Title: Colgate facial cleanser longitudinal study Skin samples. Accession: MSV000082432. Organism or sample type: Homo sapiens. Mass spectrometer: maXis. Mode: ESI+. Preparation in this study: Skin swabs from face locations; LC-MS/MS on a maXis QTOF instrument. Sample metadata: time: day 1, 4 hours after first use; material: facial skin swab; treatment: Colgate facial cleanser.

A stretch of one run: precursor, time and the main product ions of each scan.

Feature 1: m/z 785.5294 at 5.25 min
|mz|Relative|
|:---|:---|
|268.264|100|
|269.267|16|
|371.327|90|
|372.332|22|
|373.335|3|

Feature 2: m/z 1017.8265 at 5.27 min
|mz|Relative|
|:---|:---|
|268.262|100|
|269.266|11|
|371.327|40|
|372.332|9|
|741.639|36|
|742.642|15|

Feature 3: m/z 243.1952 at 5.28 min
|mz|Relative|
|:---|:---|
|89.060|68|
|95.087|100|
|97.064|50|
|99.046|57|
|129.114|30|
|165.161|34|
|179.107|64|
|179.179|28|
|189.169|46|
|207.141|50|
|207.177|52|
|225.112|39|
|225.193|42|
|225.225|33|

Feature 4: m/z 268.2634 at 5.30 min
|mz|Relative|
|:---|:---|
|109.100|4|
|161.136|5|
|173.087|2|
|183.130|4|
|195.216|5|
|204.989|3|
|205.112|2|
|208.143|5|
|209.167|6|
|211.207|5|
|223.138|3|
|227.204|4|
|229.208|5|
|237.216|3|
|238.220|3|
|251.156|4|
|251.212|5|
|268.266|100|

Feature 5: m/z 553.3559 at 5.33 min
|mz|Relative|
|:---|:---|
|97.101|100|
|111.119|32|
|123.076|29|
|133.091|21|
|135.084|24|
|139.146|27|
|155.103|20|
|185.151|24|
|189.118|43|
|193.087|62|
|207.091|20|
|221.122|55|
|225.155|33|
|235.179|20|
|255.208|21|
|280.199|22|
|287.152|34|
|323.207|20|
|325.203|27|
|349.178|27|
|434.303|21|
|435.202|22|
|517.314|21|
|535.351|21|
|537.319|22|
|545.924|21|
|550.311|27|
|551.359|20|

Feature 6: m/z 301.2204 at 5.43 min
|mz|Relative|
|:---|:---|
|111.079|58|
|127.069|78|
|159.098|50|
|169.084|76|
|173.107|55|
|192.180|64|
|197.152|18|
|231.208|100|
|241.263|61|
|242.249|65|
|261.028|92|
|269.271|92|
|283.256|62|
|284.281|74|
|299.233|68|

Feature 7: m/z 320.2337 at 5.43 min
|mz|Relative|
|:---|:---|
|81.071|18|
|95.092|10|
|96.086|5|
|106.038|6|
|121.067|6|
|125.103|10|
|149.061|11|
|150.064|14|
|151.060|24|
|157.125|7|
|160.932|6|
|165.131|10|
|177.129|7|
|196.140|5|
|206.154|6|
|241.162|7|
|254.284|6|
|264.241|14|
|274.233|5|
|279.188|8|
|282.289|13|
|295.192|20|
|301.219|100|
|301.294|7|
|302.222|23|
|303.212|14|
|318.203|6|
|318.298|41|

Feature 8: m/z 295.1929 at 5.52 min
|mz|Relative|
|:---|:---|
|121.103|33|
|123.120|42|
|129.095|24|
|135.079|42|
|135.116|19|
|151.118|37|
|152.090|31|
|155.103|19|
|165.208|17|
|167.114|27|
|179.180|22|
|181.082|22|
|183.114|19|
|203.176|19|
|214.116|28|
|219.180|24|
|237.117|19|
|247.210|25|
|259.206|47|
|261.180|18|
|262.117|27|
|267.152|17|
|277.137|22|
|277.210|43|
|277.707|15|
|279.160|31|
|279.196|23|
|293.213|100|

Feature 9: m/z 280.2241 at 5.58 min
|mz|Relative|
|:---|:---|
|93.074|3|
|99.073|4|
|109.097|2|
|133.099|5|
|141.084|5|
|149.021|3|
|159.116|5|
|161.128|7|
|163.010|2|
|164.096|3|
|179.179|4|
|185.127|3|
|187.146|4|
|191.146|2|
|192.087|2|
|201.164|3|
|203.177|4|
|204.100|2|
|207.172|3|
|221.230|2|
|243.212|8|
|244.216|6|
|261.182|4|
|261.222|4|
|262.180|2|
|262.267|2|
|278.188|2|
|280.224|100|

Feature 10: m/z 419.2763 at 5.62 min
|mz|Relative|
|:---|:---|
|85.099|11|
|105.062|9|
|135.079|9|
|149.059|10|
|207.100|11|
|212.213|8|
|233.080|8|
|240.231|8|
|244.105|8|
|250.169|9|
|261.097|7|
|264.166|8|
|270.188|7|
|273.193|8|
|277.167|9|
|289.212|9|
|307.155|12|
|307.241|8|
|341.263|8|
|341.285|13|
|362.133|7|
|365.226|7|
|383.253|10|
|400.282|11|
|403.285|8|
|417.266|12|
|417.298|13|
|419.271|100|

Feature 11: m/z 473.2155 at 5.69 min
|mz|Relative|
|:---|:---|
|107.084|3|
|109.100|4|
|135.081|3|
|137.135|3|
|171.120|5|
|173.093|3|
|177.111|3|
|177.129|4|
|217.165|3|
|239.152|17|
|240.107|3|
|255.116|3|
|293.227|4|
|305.197|3|
|315.190|3|
|324.247|3|
|331.226|4|
|393.321|46|
|394.324|6|
|436.329|4|
|453.336|8|
|454.343|3|
|455.331|3|
|457.262|4|
|457.368|4|
|471.282|3|
|471.325|4|
|473.215|100|

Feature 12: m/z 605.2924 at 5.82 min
|mz|Relative|
|:---|:---|
|133.086|2|
|177.115|1|
|199.203|1|
|237.074|1|
|239.087|2|
|243.230|1|
|265.164|1|
|283.105|1|
|283.174|1|
|287.254|1|
|305.207|1|
|327.218|1|
|349.238|1|
|371.230|2|
|481.367|1|
|485.346|7|
|486.347|3|
|487.343|1|
|525.339|1|
|525.399|10|
|526.405|4|
|527.397|1|
|603.343|1|
|605.294|100|

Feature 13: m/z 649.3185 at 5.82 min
|mz|Relative|
|:---|:---|
|133.086|1|
|177.110|1|
|195.059|1|
|239.086|2|
|265.103|1|
|305.213|1|
|529.372|14|
|530.372|2|
|531.375|1|
|545.365|1|
|547.385|1|
|548.389|1|
|549.390|2|
|569.361|1|
|569.425|4|
|570.424|2|
|571.430|1|
|647.394|1|
|649.320|100|

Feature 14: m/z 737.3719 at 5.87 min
|mz|Relative|
|:---|:---|
|133.085|8|
|147.044|4|
|168.063|4|
|177.111|4|
|189.121|5|
|191.103|3|
|222.124|4|
|225.219|3|
|269.179|3|
|283.185|4|
|341.271|6|
|351.217|5|
|399.374|6|
|408.243|4|
|421.228|5|
|484.333|4|
|503.301|8|
|617.427|10|
|618.422|5|
|635.430|7|
|636.460|4|
|637.433|6|
|657.474|36|
|658.495|9|
|659.493|8|
|735.404|4|
|735.432|6|
|737.374|100|

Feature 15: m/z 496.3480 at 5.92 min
|mz|Relative|
|:---|:---|
|85.024|21|
|104.107|22|
|119.089|24|
|137.066|20|
|161.137|28|
|177.160|17|
|178.172|24|
|184.074|100|
|190.114|20|
|211.103|21|
|224.158|26|
|233.160|16|
|234.122|16|
|235.202|19|
|236.159|17|
|248.070|27|
|256.174|18|
|309.249|16|
|311.213|23|
|325.243|20|
|327.219|19|
|335.239|20|
|364.232|17|
|437.237|17|
|459.372|25|
|461.306|17|
|493.288|30|
|496.342|99|

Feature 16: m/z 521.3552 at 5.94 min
|mz|Relative|
|:---|:---|
|99.047|16|
|121.077|15|
|125.094|20|
|142.130|24|
|143.110|39|
|155.113|21|
|160.129|17|
|167.067|21|
|179.111|24|
|184.074|100|
|198.162|18|
|209.169|17|
|212.148|21|
|219.187|15|
|229.158|23|
|241.120|18|
|261.187|21|
|275.208|16|
|293.227|61|
|312.221|16|
|314.190|19|
|329.231|15|
|345.266|16|
|481.204|16|
|483.284|19|
|503.342|17|
|506.361|29|
|521.362|17|

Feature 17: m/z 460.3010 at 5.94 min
|mz|Relative|
|:---|:---|
|107.081|11|
|113.092|12|
|135.118|14|
|140.913|12|
|151.079|10|
|165.125|16|
|195.122|18|
|214.126|9|
|231.100|9|
|233.129|12|
|247.170|11|
|259.174|10|
|307.229|12|
|315.260|10|
|320.296|11|
|323.154|11|
|363.313|100|
|364.322|12|
|374.149|10|
|380.350|15|
|381.350|13|
|383.230|10|
|390.228|11|
|400.259|13|
|407.321|12|
|423.313|20|
|425.310|11|
|445.311|13|

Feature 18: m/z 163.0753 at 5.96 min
|mz|Relative|
|:---|:---|
|105.035|44|
|106.039|2|
|163.075|100|

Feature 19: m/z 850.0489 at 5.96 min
|mz|Relative|
|:---|:---|
|543.962|5|
|563.969|4|
|675.977|14|
|807.999|100|
|809.001|18|
|809.997|5|
|850.050|36|

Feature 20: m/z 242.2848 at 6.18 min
|mz|Relative|
|:---|:---|
|84.091|3|
|95.087|5|
|99.053|4|
|105.029|4|
|121.099|1|
|127.147|4|
|165.171|3|
|173.131|1|
|183.167|4|
|201.176|10|
|202.195|3|
|207.133|4|
|210.173|4|
|210.189|3|
|222.010|5|
|223.138|6|
|242.287|100|

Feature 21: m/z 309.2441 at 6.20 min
|mz|Relative|
|:---|:---|
|85.063|47|
|95.087|100|
|127.147|26|
|136.122|68|
|165.130|34|
|167.140|23|
|171.133|49|
|181.121|30|
|183.136|47|
|185.129|41|
|195.133|57|
|207.141|25|
|217.846|14|
|223.164|45|
|225.186|41|
|243.219|33|
|259.205|25|
|273.185|50|
|275.136|45|
|277.205|58|
|281.310|41|
|292.234|35|
|307.189|37|
|307.249|25|

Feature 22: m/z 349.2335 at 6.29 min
|mz|Relative|
|:---|:---|
|89.056|3|
|93.070|4|
|101.063|4|
|107.082|4|
|107.848|3|
|133.089|5|
|135.111|3|
|139.109|4|
|175.141|3|
|185.120|3|
|199.148|2|
|201.135|4|
|225.147|2|
|263.231|3|
|265.142|3|
|275.162|3|
|307.102|3|
|308.259|11|
|309.263|2|
|311.172|3|
|311.214|3|
|311.243|1|
|329.243|2|
|330.236|4|
|347.238|6|
|347.295|3|
|347.337|2|
|349.232|100|

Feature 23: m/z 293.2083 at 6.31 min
|mz|Relative|
|:---|:---|
|94.077|3|
|107.090|9|
|125.056|2|
|166.129|4|
|175.113|3|
|175.148|3|
|177.121|2|
|181.057|4|
|193.116|3|
|197.111|3|
|199.168|3|
|209.115|3|
|221.154|2|
|241.189|2|
|257.222|1|
|258.230|2|
|259.195|2|
|275.171|4|
|275.196|2|
|275.257|3|
|276.198|3|
|277.177|2|
|277.236|2|
|289.282|1|
|291.191|6|
|291.232|3|
|291.278|3|
|293.208|100|

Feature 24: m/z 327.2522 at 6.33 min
|mz|Relative|
|:---|:---|
|93.076|8|
|95.085|18|
|109.099|9|
|111.076|5|
|123.083|5|
|123.122|5|
|125.097|9|
|135.040|6|
|135.120|5|
|151.146|17|
|159.112|5|
|161.095|14|
|187.029|7|
|189.155|5|
|217.195|39|
|227.168|7|
|235.207|15|
|242.761|5|
|262.156|5|
|269.223|8|
|277.216|7|
|279.233|5|
|280.233|6|
|293.205|5|
|307.258|6|
|309.244|14|
|325.229|13|
|327.249|100|

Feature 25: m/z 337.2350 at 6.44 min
|mz|Relative|
|:---|:---|
|123.074|6|
|127.140|5|
|141.169|9|
|163.071|4|
|167.146|3|
|185.131|8|
|186.009|5|
|187.118|7|
|191.874|3|
|192.882|2|
|211.149|2|
|239.022|5|
|271.275|4|
|273.182|3|
|291.196|41|
|292.195|3|
|303.239|4|
|313.146|4|
|319.278|7|
|320.162|5|
|321.270|5|
|335.204|4|
|337.233|100|

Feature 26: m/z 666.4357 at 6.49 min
|mz|Relative|
|:---|:---|
|81.068|11|
|93.068|10|
|107.086|10|
|121.066|10|
|145.103|14|
|177.158|12|
|184.075|100|
|239.038|14|
|243.176|10|
|253.154|11|
|281.254|18|
|285.238|22|
|295.193|10|
|325.233|49|
|326.235|31|
|353.175|10|
|354.196|11|
|363.252|30|
|365.132|20|
|365.158|10|
|435.315|9|
|439.335|10|
|510.323|9|
|566.303|10|
|663.389|19|
|663.458|31|
|664.466|74|
|666.445|68|

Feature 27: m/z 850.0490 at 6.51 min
|mz|Relative|
|:---|:---|
|99.044|5|
|216.961|4|
|228.908|4|
|256.970|4|
|259.171|4|
|299.926|7|
|339.930|4|
|401.169|4|
|407.265|4|
|411.940|4|
|462.012|5|
|489.285|5|
|520.336|4|
|523.947|6|
|543.963|7|
|545.274|6|
|546.303|4|
|551.361|6|
|583.986|4|
|655.993|11|
|675.974|10|
|695.998|5|
|808.000|100|
|809.008|25|
|831.515|4|
|847.464|4|
|847.515|6|
|850.047|32|

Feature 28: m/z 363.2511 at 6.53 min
|mz|Relative|
|:---|:---|
|133.085|2|
|139.144|4|
|165.126|3|
|177.102|4|
|191.184|4|
|196.129|5|
|207.156|3|
|217.172|4|
|223.129|3|
|245.183|3|
|249.021|3|
|268.219|4|
|277.217|3|
|281.240|5|
|283.265|5|
|285.237|13|
|297.102|2|
|299.251|3|
|303.146|3|
|303.248|6|
|322.253|4|
|323.235|4|
|325.241|4|
|343.316|3|
|345.262|3|
|361.229|11|
|361.314|3|
|363.249|100|

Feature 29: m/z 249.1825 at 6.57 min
|mz|Relative|
|:---|:---|
|93.073|59|
|109.096|45|
|121.099|53|
|165.117|84|
|191.192|72|
|213.131|100|
|220.115|53|
|231.098|59|
|231.140|58|

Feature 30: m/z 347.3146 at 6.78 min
|mz|Relative|
|:---|:---|
|85.099|10|
|89.058|11|
|93.074|5|
|107.071|5|
|119.084|5|
|125.126|5|
|127.148|6|
|133.084|38|
|151.094|100|
|152.095|8|
|153.091|6|
|163.072|5|
|177.168|5|
|183.134|5|
|197.227|6|
|203.173|5|
|237.222|25|
|241.017|5|
|241.249|4|
|255.232|5|
|269.252|6|
|285.279|9|
|287.110|6|
|299.261|6|
|311.255|23|
|312.261|6|
|329.265|20|
|347.311|53|

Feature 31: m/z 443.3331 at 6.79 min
|mz|Relative|
|:---|:---|
|123.122|2|
|149.136|5|
|151.097|12|
|157.091|2|
|175.149|4|
|179.067|14|
|231.034|2|
|241.024|3|
|255.214|2|
|259.033|20|
|277.038|5|
|299.255|3|
|315.096|23|
|325.260|3|
|333.102|8|
|343.162|8|
|345.194|4|
|346.183|3|
|347.317|50|
|348.323|9|
|349.232|3|
|364.334|7|
|371.169|9|
|389.167|37|
|390.174|5|
|427.311|3|
|441.344|4|
|443.329|100|

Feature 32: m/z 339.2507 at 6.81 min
|mz|Relative|
|:---|:---|
|95.085|5|
|96.099|4|
|97.100|4|
|113.094|4|
|121.105|4|
|125.131|3|
|140.107|4|
|167.106|3|
|191.173|3|
|195.171|3|
|211.177|5|
|231.157|3|
|233.151|3|
|275.205|6|
|276.184|3|
|277.213|12|
|293.210|81|
|294.214|15|
|295.224|14|
|298.278|4|
|305.246|3|
|320.295|3|
|321.246|7|
|323.255|7|
|337.104|9|
|337.246|6|
|337.271|6|
|339.248|100|

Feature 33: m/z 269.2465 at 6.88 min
|mz|Relative|
|:---|:---|
|91.046|19|
|93.072|17|
|95.088|17|
|96.083|16|
|97.096|23|
|111.084|18|
|121.116|24|
|123.114|17|
|125.103|28|
|125.136|21|
|129.101|22|
|135.114|28|
|137.128|24|
|143.110|18|
|150.133|17|
|163.145|26|
|181.152|33|
|195.170|17|
|211.196|25|
|219.215|100|
|220.213|26|
|220.234|25|
|229.193|17|
|229.225|32|
|237.210|93|
|237.236|94|
|238.233|32|
|247.240|21|

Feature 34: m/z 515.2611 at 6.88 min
|mz|Relative|
|:---|:---|
|95.086|2|
|117.092|2|
|123.084|3|
|127.147|2|
|133.085|7|
|139.113|2|
|161.135|2|
|177.117|3|
|191.180|3|
|197.225|2|
|205.193|2|
|223.207|4|
|235.134|2|
|237.154|2|
|239.152|14|
|241.220|3|
|243.211|3|
|271.153|4|
|345.243|2|
|395.313|2|
|397.272|2|
|419.309|2|
|435.373|57|
|436.380|11|
|437.374|2|
|453.347|4|
|513.361|17|
|515.264|100|

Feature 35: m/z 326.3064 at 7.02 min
|mz|Relative|
|:---|:---|
|77.036|45|
|90.055|52|
|97.102|49|
|107.087|31|
|109.102|39|
|111.113|36|
|119.082|40|
|121.097|48|
|159.114|39|
|161.132|34|
|162.132|39|
|163.144|34|
|165.122|32|
|165.160|55|
|171.121|39|
|189.119|38|
|231.219|37|
|233.218|33|
|251.088|34|
|261.247|44|
|265.191|38|
|277.219|52|
|307.256|95|
|308.183|32|
|308.267|91|
|309.256|100|
|309.287|37|
|310.260|33|

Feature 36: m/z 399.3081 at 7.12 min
|mz|Relative|
|:---|:---|
|95.089|5|
|107.070|100|
|115.080|7|
|121.092|5|
|136.129|5|
|137.082|5|
|149.025|12|
|187.025|19|
|224.084|5|
|225.058|4|
|240.104|11|
|252.070|6|
|253.161|4|
|263.195|4|
|266.083|22|
|267.080|10|
|268.096|8|
|269.108|8|
|281.107|7|
|283.278|6|
|297.174|4|
|311.302|26|
|317.311|14|
|318.326|4|
|363.307|4|
|369.205|6|
|397.256|6|
|397.284|4|

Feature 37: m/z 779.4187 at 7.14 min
|mz|Relative|
|:---|:---|
|166.132|1|
|177.111|1|
|261.154|1|
|293.210|1|
|311.240|1|
|313.273|2|
|314.278|1|
|339.291|1|
|345.211|1|
|383.299|1|
|389.227|1|
|429.960|1|
|441.226|2|
|442.232|1|
|451.269|2|
|451.319|2|
|659.471|10|
|660.470|2|
|677.473|3|
|678.476|3|
|679.477|2|
|693.995|5|
|699.531|5|
|700.531|3|
|736.034|3|
|777.442|2|
|777.532|2|
|779.418|100|

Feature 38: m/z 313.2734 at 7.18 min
|mz|Relative|
|:---|:---|
|121.098|4|
|123.118|4|
|135.045|11|
|136.045|5|
|139.078|3|
|139.102|3|
|149.060|5|
|155.142|3|
|161.093|28|
|162.095|8|
|177.049|5|
|181.158|3|
|203.112|3|
|204.116|3|
|219.210|3|
|223.203|3|
|237.219|14|
|255.192|3|
|255.232|14|
|257.243|6|
|265.224|3|
|279.243|3|
|280.232|3|
|293.209|6|
|297.226|4|
|311.163|55|
|311.252|4|
|313.270|100|

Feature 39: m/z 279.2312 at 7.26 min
|mz|Relative|
|:---|:---|
|91.052|7|
|93.070|21|
|95.085|8|
|107.085|18|
|109.099|6|
|111.119|5|
|121.102|20|
|135.075|5|
|135.084|5|
|137.132|5|
|149.100|20|
|149.133|5|
|151.108|5|
|153.088|9|
|159.117|5|
|165.127|4|
|165.169|4|
|167.107|30|
|168.106|5|
|179.183|7|
|181.121|17|
|191.144|5|
|219.210|27|
|220.218|7|
|243.210|12|
|261.219|19|
|277.212|5|
|279.234|100|

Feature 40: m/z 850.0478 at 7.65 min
|mz|Relative|
|:---|:---|
|299.925|3|
|543.965|7|
|655.985|5|
|675.976|12|
|808.002|100|
|809.012|17|
|810.010|3|
|850.046|43|

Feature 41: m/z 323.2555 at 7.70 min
|mz|Relative|
|:---|:---|
|97.105|19|
|108.086|11|
|109.064|10|
|109.100|9|
|121.102|18|
|135.122|15|
|141.134|13|
|150.143|15|
|151.144|11|
|154.132|10|
|157.118|11|
|163.078|12|
|163.151|14|
|171.140|24|
|179.144|10|
|180.083|14|
|183.176|12|
|185.155|15|
|199.166|13|
|209.194|13|
|213.185|13|
|241.218|26|
|247.241|36|
|265.252|61|
|277.269|14|
|279.235|38|
|283.267|16|
|323.252|100|

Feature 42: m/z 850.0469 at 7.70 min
|mz|Relative|
|:---|:---|
|173.991|5|
|211.143|3|
|247.932|7|
|266.925|3|
|286.057|4|
|299.926|8|
|309.131|3|
|310.221|4|
|348.983|4|
|349.949|4|
|359.952|4|
|391.946|4|
|425.257|4|
|431.943|5|
|445.336|4|
|495.397|4|
|543.957|4|
|563.969|10|
|635.987|6|
|675.984|15|
|794.444|4|
|808.000|100|
|809.002|10|
|847.538|4|
|847.662|5|
|848.470|4|
|848.521|5|
|850.046|23|

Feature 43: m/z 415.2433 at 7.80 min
|mz|Relative|
|:---|:---|
|97.065|12|
|115.077|5|
|116.079|1|
|123.084|1|
|138.136|2|
|175.109|1|
|177.101|2|
|177.167|1|
|203.108|1|
|221.239|1|
|256.014|1|
|257.212|4|
|267.272|3|
|281.240|2|
|297.269|1|
|347.336|2|
|351.323|1|
|372.330|1|
|381.339|4|
|384.280|1|
|397.330|1|
|399.314|5|
|399.336|5|
|400.334|1|
|413.266|1|
|413.325|2|
|413.378|2|
|415.246|100|

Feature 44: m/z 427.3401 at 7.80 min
|mz|Relative|
|:---|:---|
|90.093|12|
|95.091|12|
|107.085|18|
|125.098|13|
|135.113|10|
|143.068|11|
|152.079|9|
|153.109|11|
|166.092|11|
|168.144|14|
|173.116|17|
|179.107|10|
|187.150|9|
|189.163|23|
|215.180|11|
|218.196|11|
|229.189|15|
|239.183|10|
|277.117|12|
|319.280|13|
|324.327|25|
|363.295|10|
|411.355|10|
|425.191|10|
|425.276|19|
|425.321|23|
|425.378|20|
|427.343|100|

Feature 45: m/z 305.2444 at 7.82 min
|mz|Relative|
|:---|:---|
|80.048|13|
|131.066|10|
|165.053|8|
|165.165|11|
|175.149|7|
|231.088|3|
|241.050|11|
|268.267|9|
|303.228|13|
|303.300|8|
|305.243|100|

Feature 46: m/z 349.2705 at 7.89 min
|mz|Relative|
|:---|:---|
|186.143|3|
|189.160|5|
|207.096|4|
|216.183|4|
|219.058|3|
|264.021|2|
|289.257|3|
|291.264|6|
|293.166|5|
|336.831|5|
|347.261|6|
|349.269|100|

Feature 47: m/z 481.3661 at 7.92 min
|mz|Relative|
|:---|:---|
|141.092|5|
|149.127|5|
|175.108|5|
|175.144|5|
|177.109|6|
|181.121|5|
|185.118|6|
|196.137|8|
|207.097|7|
|207.134|6|
|209.114|11|
|212.203|6|
|223.134|6|
|233.216|6|
|248.204|5|
|263.239|12|
|265.009|5|
|270.143|5|
|275.277|8|
|298.274|8|
|361.211|6|
|397.324|5|
|398.329|8|
|421.283|5|
|439.313|6|
|479.309|6|
|479.354|13|
|481.366|100|

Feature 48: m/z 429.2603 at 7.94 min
|mz|Relative|
|:---|:---|
|91.051|5|
|95.085|13|
|98.984|6|
|144.967|5|
|153.089|6|
|155.080|5|
|157.128|7|
|159.118|5|
|175.156|5|
|183.100|5|
|185.127|4|
|195.178|4|
|197.220|5|
|219.184|5|
|222.222|4|
|283.264|5|
|324.327|9|
|333.266|4|
|353.279|4|
|354.198|7|
|367.316|5|
|369.290|4|
|395.365|5|
|411.332|6|
|413.377|19|
|427.215|5|
|427.347|7|
|429.261|100|

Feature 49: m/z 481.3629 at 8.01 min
|mz|Relative|
|:---|:---|
|97.096|8|
|100.115|9|
|117.090|13|
|125.098|9|
|137.063|10|
|141.054|9|
|155.102|11|
|163.115|10|
|164.114|11|
|165.070|7|
|165.088|8|
|173.132|7|
|175.133|12|
|176.110|11|
|181.132|8|
|223.132|48|
|239.143|20|
|240.168|10|
|240.233|10|
|293.130|11|
|297.238|9|
|301.032|7|
|463.401|19|
|478.334|11|
|479.277|22|
|479.374|30|
|479.423|8|
|481.365|100|

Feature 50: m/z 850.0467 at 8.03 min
|mz|Relative|
|:---|:---|
|176.117|5|
|184.073|5|
|205.117|5|
|227.930|5|
|254.972|8|
|283.116|5|
|293.169|5|
|349.170|5|
|357.941|5|
|409.233|5|
|433.252|5|
|443.277|5|
|451.948|9|
|460.992|6|
|498.241|5|
|505.355|8|
|531.366|5|
|534.413|6|
|543.952|5|
|563.982|6|
|593.393|5|
|675.979|8|
|807.997|100|
|809.001|23|
|809.997|6|
|830.643|5|
|847.567|10|
|850.044|34|

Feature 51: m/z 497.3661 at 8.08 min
|mz|Relative|
|:---|:---|
|93.077|15|
|125.131|16|
|135.116|15|
|147.074|12|
|149.098|9|
|157.098|11|
|179.073|10|
|180.102|10|
|195.101|10|
|196.136|13|
|205.124|10|
|217.113|9|
|227.135|9|
|283.267|9|
|285.019|11|
|299.261|10|
|331.176|10|
|337.119|18|
|381.285|17|
|420.383|12|
|425.317|16|
|437.219|10|
|439.314|28|
|440.324|26|
|477.366|9|
|495.358|56|
|495.848|10|
|497.363|100|
